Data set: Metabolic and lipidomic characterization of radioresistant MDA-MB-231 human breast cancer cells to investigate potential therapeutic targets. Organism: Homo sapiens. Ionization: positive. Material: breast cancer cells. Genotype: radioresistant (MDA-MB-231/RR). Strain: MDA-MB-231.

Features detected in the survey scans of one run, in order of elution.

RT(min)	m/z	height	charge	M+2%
1.81	750.4	1.8e4	-	-
1.81	816.5	3.5e4	-	-
1.81	611.5	2.9e4	-	-
1.81	1035.5	2.2e4	-	-
1.81	612.6	2.1e4	-	-
1.81	795.6	2.0e4	-	-
1.81	1023.9	2.0e4	-	-
1.81	640.0	1.9e4	-	-
1.81	626.1	1.9e4	-	-
1.81	810.1	1.9e4	-	-
1.81	848.4	1.9e4	1	-
1.81	894.6	1.8e4	-	-
1.82	1036.0	3.4e4	-	-
1.82	832.9	2.9e4	-	-
1.82	703.5	2.5e4	-	-
1.82	522.7	2.3e4	-	-
1.82	833.5	2.2e4	-	-
1.82	745.4	1.9e4	-	-
1.82	719.0	1.8e4	-	-
1.82	805.0	3.4e4	-	-
1.82	823.3	2.2e4	1	-
1.82	826.0	1.9e4	-	-
1.82	563.0	3.4e4	-	-
1.82	1039.3	2.6e4	-	-
1.82	1034.6	2.4e4	-	-
1.82	834.4	2.3e4	-	-
1.82	836.2	2.0e4	-	-
1.82	789.7	3.2e4	-	-
1.82	613.0	2.1e4	-	-
1.82	1040.9	2.0e4	-	-
1.82	896.8	1.9e4	-	-
1.82	1015.6	1.8e4	-	-
1.82	768.3	3.1e4	-	-
1.82	876.4	2.2e4	-	-
1.82	772.8	1.9e4	-	-
1.82	795.4	1.9e4	-	-
1.83	782.5	3.3e4	-	-
1.83	594.7	3.3e4	-	-
1.83	831.2	2.2e4	-	-
1.83	806.7	2.0e4	-	-
1.83	764.3	2.0e4	-	-
1.83	580.0	1.9e4	-	-
1.83	878.4	1.8e4	-	-
1.83	668.1	1.8e4	-	-
1.83	759.7	3.5e4	-	-
1.83	720.6	3.1e4	-	-
1.83	684.1	2.3e4	-	-
1.83	627.6	2.3e4	-	-
1.83	798.5	2.2e4	-	-
1.83	625.2	2.1e4	-	-
1.83	718.4	2.7e4	-	-
1.83	797.4	2.6e4	-	-
1.83	508.6	2.5e4	-	-
1.83	812.8	2.2e4	-	-
1.83	793.4	2.0e4	-	-
1.83	467.1	1.9e4	-	-
1.83	797.1	1.9e4	-	-
1.83	600.9	1.8e4	-	-
1.83	597.1	1.8e4	-	-
1.83	610.0	3.5e4	-	-
1.83	790.3	2.9e4	-	-
1.83	834.5	2.4e4	-	-
1.83	819.8	3.4e4	-	-
1.83	721.4	3.0e4	-	-
1.83	895.8	2.5e4	-	-
1.83	640.5	2.1e4	-	-
1.83	504.6	2.0e4	-	-
1.83	877.4	1.9e4	-	-
1.83	680.0	1.9e4	-	-
1.83	683.8	1.9e4	-	-
1.83	831.6	1.9e4	-	-
1.84	578.6	3.6e4	-	-
1.84	1014.3	3.0e4	-	-
1.84	895.7	2.7e4	-	-
1.84	531.8	2.4e4	-	-
1.84	692.5	2.0e4	-	-
1.84	641.9	2.0e4	-	-
1.84	806.2	2.0e4	-	-
1.84	983.2	1.9e4	-	-
1.84	776.2	1.9e4	-	-
1.84	776.3	2.7e4	-	-
1.84	744.6	2.4e4	-	-
1.84	732.1	2.4e4	-	-
1.84	627.1	2.3e4	1	-
1.84	624.5	2.3e4	-	-
1.84	1038.0	1.8e4	-	-
1.84	1076.2	2.8e4	-	-
1.84	823.0	2.7e4	-	-
1.84	1037.7	2.4e4	-	-
1.84	744.4	2.2e4	-	-
1.84	813.3	2.0e4	-	-
1.84	836.5	2.0e4	-	-
1.84	1009.1	3.3e4	-	-
1.84	762.3	3.3e4	-	-
1.84	640.5	2.1e4	-	-
1.84	684.0	2.1e4	-	-
1.84	628.9	2.1e4	-	-
1.84	769.5	2.1e4	-	-
1.84	579.8	2.1e4	-	-
1.84	613.8	1.8e4	-	-
1.84	986.6	2.5e4	-	-
1.84	770.5	2.3e4	-	-
1.84	577.7	2.2e4	-	-
1.84	810.9	2.2e4	-	-
1.85	985.8	2.3e4	-	-
1.85	783.2	1.9e4	-	-
1.85	757.9	1.8e4	-	-
1.85	632.9	1.8e4	-	-
1.85	799.5	2.7e4	-	-
1.85	734.8	2.5e4	-	-
1.85	1034.0	2.1e4	-	-
1.85	706.5	2.1e4	-	-
1.85	1007.3	1.9e4	-	-
1.85	827.6	1.9e4	-	-
1.85	795.3	1.8e4	-	-
1.85	758.1	3.3e4	-	-
1.85	1036.7	2.7e4	-	-
1.85	780.5	2.0e4	-	-
1.85	812.5	2.0e4	-	-
1.85	1155.8	1.8e4	-	-
1.85	522.5	1.8e4	-	-
1.86	825.3	2.1e4	-	-
1.86	593.4	2.1e4	-	-
1.86	480.6	2.0e4	-	-
1.86	777.3	2.0e4	-	-
1.86	623.1	1.9e4	-	-
1.86	625.9	2.3e4	-	-
1.86	834.4	2.2e4	-	-
1.86	583.0	1.9e4	-	-
1.86	1008.1	1.9e4	-	-
1.86	768.5	2.9e4	-	-
1.86	1014.4	2.6e4	-	-
1.86	808.8	2.2e4	-	-
1.86	522.9	1.9e4	-	-
1.86	532.4	3.0e4	-	-
1.86	577.1	2.6e4	-	-
1.86	808.5	2.6e4	-	-
1.86	772.4	1.9e4	-	-
1.86	730.4	1.9e4	1	-
1.86	592.7	3.6e4	-	-
1.86	830.9	1.9e4	-	-
1.86	825.1	1.9e4	1	-
1.87	718.5	2.6e4	-	-
1.87	985.4	2.4e4	-	-
1.87	822.5	2.3e4	-	-
1.87	777.0	2.1e4	-	-
1.87	773.7	2.0e4	-	-
1.87	792.3	1.9e4	-	-
1.87	1015.3	1.9e4	-	-
1.87	606.8	2.8e4	-	-
1.87	810.6	2.7e4	1	-
1.87	794.6	2.6e4	-	-
1.87	987.1	2.1e4	-	-
1.87	1054.2	2.0e4	1	-
1.87	592.0	1.8e4	-	-
1.87	828.3	1.8e4	-	-
1.87	778.7	1.8e4	-	-
1.87	703.4	2.5e4	-	-
1.87	596.4	1.8e4	-	-
1.87	832.9	2.4e4	-	-
1.87	1156.0	2.4e4	1	-
1.87	1039.6	2.2e4	-	-
1.87	684.1	2.1e4	-	-
1.87	735.4	1.9e4	-	-
1.87	832.2	2.5e4	-	-
1.87	613.1	2.2e4	-	-
1.87	590.7	1.9e4	-	-
1.87	1031.9	1.8e4	-	-
1.88	610.2	3.3e4	-	-
1.88	614.8	2.1e4	-	-
1.88	625.2	1.9e4	-	-
1.88	796.9	2.3e4	-	-
1.88	1026.2	1.9e4	-	-
1.88	896.0	1.8e4	-	-
1.88	608.6	3.6e4	-	-
1.88	832.7	2.8e4	-	-
1.88	746.7	2.8e4	-	-
1.88	766.3	2.4e4	-	-
1.88	575.4	2.3e4	-	-
1.88	821.2	2.3e4	-	-
1.88	752.3	2.2e4	-	-
1.88	834.7	2.3e4	-	-
1.88	799.4	2.3e4	-	-
1.88	730.6	2.2e4	-	-
1.88	596.0	2.2e4	-	-
1.88	986.4	2.2e4	-	-
1.88	807.9	1.9e4	-	-
1.89	747.6	2.6e4	-	-
1.89	719.8	2.2e4	-	-
1.89	810.2	1.9e4	-	-
1.89	627.7	1.9e4	-	-
1.89	757.7	2.0e4	-	-
1.89	798.7	2.7e4	-	-
1.89	611.9	2.7e4	-	-
1.89	813.5	2.2e4	-	-
1.89	799.8	2.7e4	-	-
1.89	585.2	2.7e4	-	-
1.89	750.3	2.2e4	1	-
1.89	564.2	2.1e4	-	-
1.89	809.6	2.0e4	-	-
